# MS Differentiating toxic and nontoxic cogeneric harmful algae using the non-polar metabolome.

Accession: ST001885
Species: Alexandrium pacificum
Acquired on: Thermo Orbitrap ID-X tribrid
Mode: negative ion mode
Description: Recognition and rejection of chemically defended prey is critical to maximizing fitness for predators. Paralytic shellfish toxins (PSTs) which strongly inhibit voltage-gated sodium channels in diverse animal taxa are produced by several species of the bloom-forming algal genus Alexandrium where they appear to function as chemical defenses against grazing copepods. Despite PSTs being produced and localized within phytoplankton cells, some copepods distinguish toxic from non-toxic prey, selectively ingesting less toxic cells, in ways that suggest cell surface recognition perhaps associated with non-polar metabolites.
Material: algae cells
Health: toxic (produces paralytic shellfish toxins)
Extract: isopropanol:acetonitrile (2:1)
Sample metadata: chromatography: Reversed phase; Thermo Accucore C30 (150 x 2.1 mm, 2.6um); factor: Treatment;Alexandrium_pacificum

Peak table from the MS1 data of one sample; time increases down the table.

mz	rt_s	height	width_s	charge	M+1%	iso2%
627.284	94	9.8e5	9	1	40	-
541.249	94	1.6e5	14	-	-	-
446.313	95	3.0e5	4	-	-	-
574.321	95	1.5e5	3	-	-	-
419.257	95	1.4e5	10	-	-	-
542.747	96	8.9e5	6	-	-	-
343.227	96	8.1e5	8	1	27	-
540.749	96	5.3e5	7	1	18	-
569.278	96	1.5e5	10	-	-	-
463.217	96	7.2e5	6	1	31	-
546.743	96	1.6e5	6	-	-	-
669.331	96	1.5e5	7	-	-	-
657.331	96	1.4e5	10	-	-	-
607.385	96	1.4e5	8	-	-	-
353.200	97	5.3e5	7	-	-	-
295.228	97	2.4e5	9	-	-	-
351.254	97	2.2e5	23	-	-	-
359.222	97	2.0e5	10	-	-	-
341.212	98	2.9e5	10	-	-	-
653.390	98	2.0e5	62	-	-	-
293.213	98	1.6e5	8	-	-	-
611.380	98	3.3e5	48	-	-	-
501.344	98	2.3e5	36	-	-	-
249.150	98	1.6e5	7	-	-	-
298.247	99	4.8e5	7	-	-	-
470.321	99	2.3e5	38	-	-	-
426.172	100	1.4e5	4	-	-	-
435.312	100	2.3e5	11	-	-	-
263.166	101	6.0e5	8	1	19	-
299.259	101	2.9e5	7	-	-	-
397.227	101	2.8e5	7	-	-	-
259.002	101	1.4e5	14	-	-	-
357.301	101	2.9e5	15	-	-	-
546.345	102	5.0e5	7	-	-	-
513.344	102	7.3e5	37	-	-	-
442.326	102	6.8e5	22	-	-	-
537.345	102	3.3e5	34	1	37	-
521.349	102	2.6e5	10	-	-	-
357.291	102	2.1e5	4	-	-	-
629.390	102	2.0e5	54	-	-	-
788.975	102	2.0e5	5	-	-	-
781.474	102	1.7e5	6	-	-	-
741.443	102	1.6e5	25	-	-	-
343.285	102	1.6e5	14	-	-	-
313.202	102	1.5e5	5	-	-	-
472.337	102	1.4e5	12	-	-	-
1167.732	103	9.1e5	5	1	62	24
596.336	103	6.1e5	8	1	37	36
674.352	103	4.0e5	8	1	54	-
428.310	103	3.6e5	28	-	-	-
525.306	103	3.3e5	6	-	-	-
543.355	103	2.8e5	60	-	-	-
327.190	103	2.3e5	6	-	-	-
283.228	103	2.3e5	22	-	-	-
572.388	103	1.9e5	8	-	-	-
711.501	103	1.7e5	3	-	-	-
487.365	103	1.6e5	13	-	-	-
600.383	103	1.6e5	8	-	-	-
1365.976	103	1.5e5	9	-	-	-
457.318	103	8.5e5	16	-	-	-
465.323	103	4.6e5	29	-	-	-
243.197	103	2.6e5	12	-	-	-
365.248	103	2.5e5	5	-	-	-
623.380	103	2.2e5	48	-	-	-
582.372	103	1.5e5	24	-	-	-
1465.970	103	1.5e5	50	-	-	-
547.348	103	1.4e5	8	-	-	-
539.360	104	7.2e5	36	1	45	-
555.353	104	5.4e5	52	1	38	-
479.339	104	4.3e5	32	-	-	-
514.348	104	2.2e5	40	-	-	-
535.365	104	1.9e5	13	-	-	-
709.417	104	1.6e5	15	-	-	-
612.383	104	1.5e5	24	-	-	-
713.484	104	1.5e5	7	-	-	-
729.443	104	1.4e5	5	-	-	-
441.253	104	1.4e5	6	-	-	-
341.004	104	1.4e5	36	-	-	-
469.318	105	8.2e5	43	-	-	-
525.344	105	6.0e5	36	1	40	-
886.551	105	5.8e5	5	1	58	-
599.380	105	3.6e5	33	-	-	-
626.399	105	1.6e5	22	-	-	-
385.259	105	7.7e5	8	1	25	-
569.369	105	6.3e5	31	1	42	-
429.322	105	5.9e5	14	1	29	-
440.310	105	4.3e5	20	-	-	-
471.333	105	4.3e5	23	-	-	-
613.395	105	4.2e5	35	1	36	-
455.211	105	3.5e5	3	-	-	-
641.390	105	2.9e5	57	-	-	-
577.301	105	2.8e5	8	1	40	-
421.296	105	2.6e5	14	-	-	-
559.312	105	2.5e5	6	-	-	-
496.337	105	2.3e5	23	-	-	-
673.415	105	2.0e5	5	-	-	-
681.477	105	1.9e5	3	-	-	-
657.331	105	1.7e5	5	-	-	-
703.439	105	1.7e5	4	-	-	-
444.305	105	1.6e5	10	-	-	-
701.448	105	1.6e5	5	-	-	-
737.448	105	1.6e5	7	-	-	-
451.307	106	3.9e5	40	-	-	-
424.315	106	3.8e5	23	-	-	-
666.386	106	3.6e5	3	1	39	-
655.406	106	2.7e5	28	-	-	-
458.321	106	2.5e5	12	-	-	-
737.503	106	2.2e5	4	-	-	-
743.459	106	1.4e5	5	-	-	-
353.215	107	4.7e5	6	-	-	-
392.247	107	2.7e5	7	-	-	-
571.294	107	2.1e5	8	-	-	-
529.285	107	1.9e5	5	-	-	-
469.227	107	1.8e5	7	-	-	-
695.493	107	1.7e5	4	-	-	-
447.221	107	1.5e5	5	-	-	-
692.352	107	1.5e5	4	-	-	-
250.145	107	6.5e5	4	-	-	-
707.378	107	1.8e5	9	-	-	-
172.830	108	3.0e5	4	-	-	-
653.301	108	1.8e5	10	-	-	-
313.239	108	9.8e5	10	1	22	-
520.350	108	5.2e5	6	1	28	-
168.836	108	3.3e5	5	-	-	-
691.349	108	2.9e5	8	-	-	-
627.320	108	2.5e5	10	-	-	-
611.356	108	1.6e5	6	-	-	-
174.829	108	1.4e5	3	-	-	-
311.259	109	7.9e5	7	1	21	-
313.275	109	4.8e5	6	-	-	-
384.320	109	2.2e5	10	-	-	-
629.336	109	1.7e5	6	-	-	-
443.338	109	6.6e5	13	1	36	-
371.316	109	6.1e5	9	-	-	-
443.302	109	6.1e5	8	-	-	-
454.326	109	3.3e5	30	-	-	-
637.395	109	2.8e5	16	-	-	-
641.336	109	2.8e5	10	-	-	-
466.326	109	1.4e5	31	-	-	-
379.285	110	7.4e5	7	1	26	-
595.385	110	4.4e5	27	1	45	-
581.369	110	3.6e5	33	-	-	-
506.162	110	3.5e5	4	-	-	-
538.384	110	2.4e5	18	-	-	-
487.365	110	1.8e5	11	-	-	-
667.352	110	1.8e5	12	-	-	-
593.369	110	1.8e5	25	-	-	-
601.395	110	1.7e5	19	-	-	-
693.422	110	1.6e5	11	-	-	-
767.459	110	1.6e5	10	-	-	-
449.236	110	1.5e5	5	-	-	-
517.331	110	1.5e5	4	-	-	-
607.385	110	1.5e5	15	-	-	-
795.490	110	1.4e5	11	-	-	-
571.385	111	4.5e5	38	-	-	-
639.411	111	4.2e5	34	-	-	-
681.422	111	2.9e5	6	1	54	-
510.353	111	2.0e5	22	-	-	-
697.417	111	1.8e5	36	-	-	-
711.378	111	1.6e5	8	-	-	-
669.331	111	1.5e5	13	-	-	-
597.310	111	1.4e5	10	-	-	-
649.432	111	1.4e5	11	-	-	-
765.480	111	1.4e5	7	-	-	-
707.470	111	5.3e5	4	1	38	-
551.360	111	4.1e5	23	-	-	-
625.395	111	3.9e5	31	-	-	-
554.377	111	3.8e5	7	-	-	-
423.236	111	2.6e5	6	-	-	-
608.380	111	2.4e5	5	-	-	-
699.432	111	2.4e5	31	-	-	-
667.406	111	2.4e5	46	-	-	-
258.216	111	2.2e5	6	-	-	-
395.244	111	2.2e5	6	-	-	-
783.490	111	1.9e5	6	-	-	-
737.448	111	1.8e5	17	-	-	-
585.310	111	1.6e5	10	-	-	-
713.357	111	1.6e5	8	-	-	-
779.495	111	1.6e5	3	-	-	-
601.432	111	1.5e5	9	-	-	-
308.998	111	1.4e5	8	-	-	-
453.323	112	1.1e6	35	-	-	-
712.947	112	6.5e5	9	-	-	-
498.353	112	4.7e5	15	-	-	-
159.975	112	3.8e5	15	-	-	-
515.360	112	3.0e5	19	-	-	-
173.436	112	2.0e5	4	-	-	-
156.981	112	1.9e5	13	-	-	-
861.434	112	1.6e5	5	-	-	-
569.278	112	1.6e5	7	-	-	-
372.320	112	1.5e5	9	-	-	-
527.360	112	8.8e5	17	1	30	-
449.164	112	2.7e5	4	-	-	-
529.376	112	2.4e5	14	-	-	-
685.362	112	2.1e5	14	-	-	-
613.341	112	1.7e5	7	-	-	-
669.367	112	1.6e5	12	-	-	-
429.359	112	1.4e5	9	-	-	-
685.179	113	8.0e5	6	1	53	14
457.354	113	6.6e5	12	1	26	-
